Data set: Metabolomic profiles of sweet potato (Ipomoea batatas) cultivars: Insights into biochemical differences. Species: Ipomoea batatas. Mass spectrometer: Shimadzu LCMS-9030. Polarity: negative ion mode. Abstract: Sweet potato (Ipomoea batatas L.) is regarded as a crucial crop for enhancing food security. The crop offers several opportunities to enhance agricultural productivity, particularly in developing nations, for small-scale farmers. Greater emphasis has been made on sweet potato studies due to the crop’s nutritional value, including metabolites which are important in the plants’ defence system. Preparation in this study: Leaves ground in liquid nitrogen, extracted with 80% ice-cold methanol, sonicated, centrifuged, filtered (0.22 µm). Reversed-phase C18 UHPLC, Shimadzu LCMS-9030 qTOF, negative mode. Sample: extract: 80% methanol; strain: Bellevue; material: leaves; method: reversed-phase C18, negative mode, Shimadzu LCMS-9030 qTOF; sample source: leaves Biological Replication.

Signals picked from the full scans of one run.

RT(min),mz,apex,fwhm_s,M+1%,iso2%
4.50,909.4119,1.3e3,3,-,-
4.50,357.1927,9.6e2,6,-,-
4.51,427.2343,2.1e3,10,-,-
4.51,491.2864,1.1e3,6,-,-
4.51,737.2650,9.1e2,4,-,-
4.51,665.3196,2.1e3,4,-,-
4.51,641.2287,1.5e3,11,-,-
4.51,362.1909,1.1e3,6,-,-
4.52,486.2438,2.6e3,6,-,-
4.52,736.2616,1.0e3,6,-,-
4.52,435.2161,3.4e3,14,-,-
4.53,666.3238,1.1e3,3,-,-
4.53,423.6503,1.0e3,1,-,-
4.53,855.0533,1.2e3,4,-,-
4.53,405.2040,9.4e2,5,-,-
4.53,343.0830,3.0e3,6,-,-
4.53,209.0949,1.7e3,5,-,-
4.53,423.8201,1.2e3,2,56,-
4.53,423.4691,1.1e3,2,-,-
4.53,327.9628,1.0e3,2,-,-
4.54,449.2765,1.7e3,5,-,-
4.54,487.3765,1.5e3,7,-,-
4.54,515.2607,1.2e3,2,-,-
4.54,713.3629,1.2e3,6,-,-
4.54,328.0591,1.0e3,7,-,-
4.54,423.6785,1.0e3,3,-,-
4.54,453.2263,1.8e3,8,-,-
4.54,488.4084,1.2e3,2,-,-
4.54,423.5333,1.1e3,2,-,-
4.55,940.1719,1.2e3,7,-,-
4.55,423.2566,1.2e3,3,-,-
4.55,395.2060,9.4e2,7,-,-
4.55,426.0425,2.8e3,7,27,-
4.55,227.1291,1.4e3,4,-,-
4.55,424.2021,1.1e3,3,-,-
4.56,939.1684,2.4e3,6,-,-
4.56,424.1860,9.0e2,3,-,-
4.56,932.2729,8.9e2,5,-,-
4.56,295.1222,3.7e3,5,16,-
4.57,327.9774,1.2e3,3,-,-
